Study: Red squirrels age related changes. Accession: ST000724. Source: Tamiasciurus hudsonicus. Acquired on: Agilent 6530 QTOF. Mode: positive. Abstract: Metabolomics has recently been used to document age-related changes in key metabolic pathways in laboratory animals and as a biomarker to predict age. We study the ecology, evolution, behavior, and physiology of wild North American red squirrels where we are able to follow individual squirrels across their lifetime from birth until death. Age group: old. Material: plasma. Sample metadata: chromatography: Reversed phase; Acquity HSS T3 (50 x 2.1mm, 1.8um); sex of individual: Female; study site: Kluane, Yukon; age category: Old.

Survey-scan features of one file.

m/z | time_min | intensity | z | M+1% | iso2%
237.147 | 18.89 | 4.1e3 | - | - | -
317.212 | 18.90 | 2.0e4 | 1 | 25 | -
220.168 | 18.90 | 2.0e4 | - | - | -
271.207 | 18.91 | 5.0e3 | - | - | -
253.181 | 18.91 | 3.8e3 | - | - | -
243.136 | 18.92 | 7.8e3 | 1 | 20 | -
221.162 | 18.92 | 4.9e3 | - | - | -
336.225 | 18.94 | 1.1e4 | - | - | -
313.237 | 18.94 | 8.1e3 | 1 | 21 | -
353.231 | 18.94 | 2.2e4 | 1 | 20 | -
295.227 | 18.94 | 2.0e4 | 1 | 20 | -
330.264 | 18.94 | 1.0e4 | - | - | -
331.248 | 18.94 | 7.1e3 | - | - | -
277.215 | 18.94 | 5.8e3 | - | - | -
341.211 | 18.94 | 4.7e3 | 1 | 24 | -
337.221 | 18.94 | 4.4e3 | - | - | -
329.225 | 18.94 | 4.1e3 | - | - | -
185.105 | 18.95 | 4.4e3 | - | - | -
534.335 | 18.98 | 1.1e4 | 1 | 39 | 19
516.326 | 18.99 | 8.5e3 | 1 | 35 | 17
311.218 | 18.99 | 4.3e3 | - | - | -
580.370 | 19.00 | 1.7e4 | 1 | 30 | -
310.236 | 19.00 | 3.8e3 | - | - | -
97.989 | 19.01 | 3.9e3 | - | - | -
251.185 | 19.01 | 3.8e3 | - | - | -
311.157 | 19.04 | 1.7e4 | - | - | -
244.227 | 19.04 | 1.6e4 | 1 | 17 | -
144.586 | 19.04 | 1.2e4 | - | - | -
121.100 | 19.04 | 1.0e4 | - | - | -
95.086 | 19.04 | 9.2e3 | 1 | 7 | -
151.147 | 19.04 | 7.7e3 | 1 | 18 | -
246.175 | 19.04 | 6.9e3 | 2 | 28 | -
109.101 | 19.04 | 6.7e3 | 1 | 14 | -
265.173 | 19.04 | 6.5e3 | 1 | 25 | -
149.132 | 19.04 | 6.4e3 | - | - | -
107.086 | 19.04 | 4.1e3 | - | - | -
309.224 | 19.04 | 4.0e3 | - | - | -
373.233 | 19.04 | 1.2e4 | 1 | 24 | -
83.086 | 19.04 | 6.3e3 | - | - | -
153.592 | 19.04 | 5.1e3 | - | - | -
